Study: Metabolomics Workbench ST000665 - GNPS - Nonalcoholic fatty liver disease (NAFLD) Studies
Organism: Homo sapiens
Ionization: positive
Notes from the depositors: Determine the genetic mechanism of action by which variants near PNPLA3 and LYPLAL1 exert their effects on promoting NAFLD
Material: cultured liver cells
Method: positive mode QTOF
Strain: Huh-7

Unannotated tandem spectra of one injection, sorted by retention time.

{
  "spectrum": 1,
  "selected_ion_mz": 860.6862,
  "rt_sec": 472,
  "peaks": [[802.6305, 100.00], [860.6800, 19.97], [184.0744, 12.92]]
}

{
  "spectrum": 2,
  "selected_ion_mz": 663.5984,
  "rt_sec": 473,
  "peaks": [[628.5380, 100.00], [646.5486, 88.45], [340.2940, 44.88], [339.2911, 42.33], [364.2940, 37.03], [363.2911, 28.92], [311.2582, 15.56], [366.3101, 10.93], [312.2626, 10.86], [645.6024, 10.60], [392.3267, 10.57], [338.2772, 8.99], [365.3058, 8.67], [337.2756, 8.54], [290.2567, 7.74], [289.2551, 7.10], [391.3215, 7.03], [271.2418, 4.30], [272.2470, 4.12], [627.5930, 3.02], [262.2548, 2.41], [317.2857, 2.41], [554.4963, 2.36], [121.1017, 2.28], [318.2866, 2.21], [135.1172, 2.02], [627.5332, 1.96], [314.2805, 1.83]]
}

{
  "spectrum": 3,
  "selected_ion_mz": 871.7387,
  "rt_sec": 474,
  "peaks": [[813.6829, 100.00], [184.0746, 17.99], [871.7343, 12.99], [813.6048, 1.06]]
}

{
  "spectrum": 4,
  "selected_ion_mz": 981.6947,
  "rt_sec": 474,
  "peaks": [[787.6700, 100.00], [981.6946, 24.33], [184.0742, 16.66], [787.6013, 7.12], [786.5963, 1.53], [697.5622, 1.53], [813.6981, 1.12], [769.6379, 1.05]]
}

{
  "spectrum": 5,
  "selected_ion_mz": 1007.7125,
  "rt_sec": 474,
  "peaks": [[813.6842, 100.00], [1007.7132, 19.92], [184.0737, 13.68], [813.6127, 1.47]]
}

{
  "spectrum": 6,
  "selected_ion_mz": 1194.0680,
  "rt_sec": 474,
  "peaks": [[625.5622, 100.00], [624.5579, 90.58], [587.5497, 62.60], [589.5201, 46.97], [590.5225, 44.63], [339.2909, 37.08], [1194.0671, 36.57], [313.2739, 24.06], [586.5417, 17.80], [325.2751, 17.13], [552.5065, 15.80], [551.5056, 15.49], [340.2957, 15.01], [608.5362, 8.92], [607.5296, 8.84], [314.2779, 6.76], [326.2781, 6.49], [327.2904, 3.29], [570.5186, 3.11], [351.2921, 2.87], [353.3072, 2.56], [569.5128, 2.20], [311.2608, 1.98], [337.2757, 1.43], [613.5533, 1.27], [328.2909, 1.26], [299.2570, 1.17], [352.2946, 1.05]]
}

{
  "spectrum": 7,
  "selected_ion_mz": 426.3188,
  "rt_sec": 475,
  "peaks": [[426.3207, 100.00], [417.3161, 20.58], [162.9472, 18.31], [264.2702, 12.88], [222.0199, 9.53], [86.1008, 3.71], [240.0232, 3.54], [391.3104, 3.02], [184.0754, 2.58], [118.9225, 2.08], [265.2475, 1.86], [264.2967, 1.86], [244.2728, 1.79], [180.9527, 1.54], [121.1009, 0.84], [180.9637, 0.77], [244.2574, 0.60]]
}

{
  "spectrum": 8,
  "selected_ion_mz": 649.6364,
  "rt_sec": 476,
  "peaks": [[649.6325, 100.00], [313.2760, 38.11], [631.6151, 38.01], [614.5248, 26.59], [314.2800, 22.77], [632.5358, 20.46], [327.2912, 14.65], [328.2891, 11.71], [591.5854, 9.55], [340.2984, 8.64], [339.2860, 8.48], [59.0641, 8.05], [265.2704, 7.55], [375.2889, 6.46], [301.2549, 6.33], [264.2700, 5.40], [326.2791, 4.92], [363.2918, 4.91], [376.2935, 4.82], [577.5198, 4.44], [339.3023, 4.29], [361.2737, 3.59], [283.2454, 3.55], [613.6232, 3.52], [362.2794, 3.32], [300.2688, 3.15], [288.2383, 2.79], [270.2271, 2.75]]
}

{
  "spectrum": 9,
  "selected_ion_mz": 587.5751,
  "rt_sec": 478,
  "peaks": [[552.5059, 100.00], [314.2783, 90.67], [313.2748, 81.35], [570.5179, 8.50], [342.3099, 5.08], [285.2438, 4.14], [286.2471, 3.58], [551.5026, 3.24], [239.2377, 2.95], [341.3062, 2.67], [240.2405, 2.15], [257.2483, 1.93], [550.7444, 1.79], [258.2514, 1.48], [71.0878, 1.26], [57.0731, 1.20], [95.0867, 1.15], [85.1030, 1.08]]
}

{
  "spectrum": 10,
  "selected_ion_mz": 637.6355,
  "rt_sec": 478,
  "peaks": [[313.2756, 100.00], [314.2793, 93.65], [602.5236, 60.94], [620.5331, 24.79], [364.2944, 21.22], [363.2906, 15.53], [289.2538, 14.22], [290.2575, 14.06], [271.2428, 8.16], [272.2473, 8.15], [339.2900, 5.36], [340.2943, 5.01], [205.1960, 3.97], [342.3098, 3.92], [341.3078, 3.27], [206.1996, 2.55], [121.1024, 1.86], [338.2797, 1.86], [368.3250, 1.82], [337.2740, 1.72], [239.2376, 1.70], [257.2478, 1.70], [135.1177, 1.67], [159.1172, 1.34], [95.0868, 1.25], [367.3235, 1.25], [240.2428, 1.21], [312.2738, 1.20]]
}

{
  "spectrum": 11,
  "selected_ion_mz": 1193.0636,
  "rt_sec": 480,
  "peaks": [[612.5581, 100.00], [624.5557, 60.84], [577.5216, 53.86], [580.5846, 46.48], [598.5423, 45.07], [339.2906, 44.70], [313.2751, 42.41], [563.5005, 40.48], [589.5218, 34.13], [581.5892, 32.37], [579.5811, 29.52], [551.5067, 20.32], [325.2736, 15.80], [565.5732, 15.70], [581.5117, 12.85], [586.5315, 10.88], [341.3097, 10.74], [595.5385, 9.54], [327.2976, 9.00], [598.5700, 7.70], [624.5873, 7.42], [596.5936, 6.08], [595.5809, 6.07], [586.5718, 4.30], [578.5667, 4.27], [299.2571, 3.69], [1176.1191, 3.66], [597.5230, 3.47]]
}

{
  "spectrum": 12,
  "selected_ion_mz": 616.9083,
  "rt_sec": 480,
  "peaks": [[581.5321, 100.00], [315.2793, 27.37], [342.2975, 21.94], [341.2955, 21.74], [316.2822, 18.91], [314.2763, 17.21], [340.2926, 13.09], [579.5218, 11.35], [343.3025, 9.90], [317.2882, 8.53], [313.2732, 6.83], [599.5429, 6.59], [339.2881, 5.32], [580.5267, 4.64], [598.5372, 1.38], [265.2488, 1.36], [241.2452, 1.26]]
}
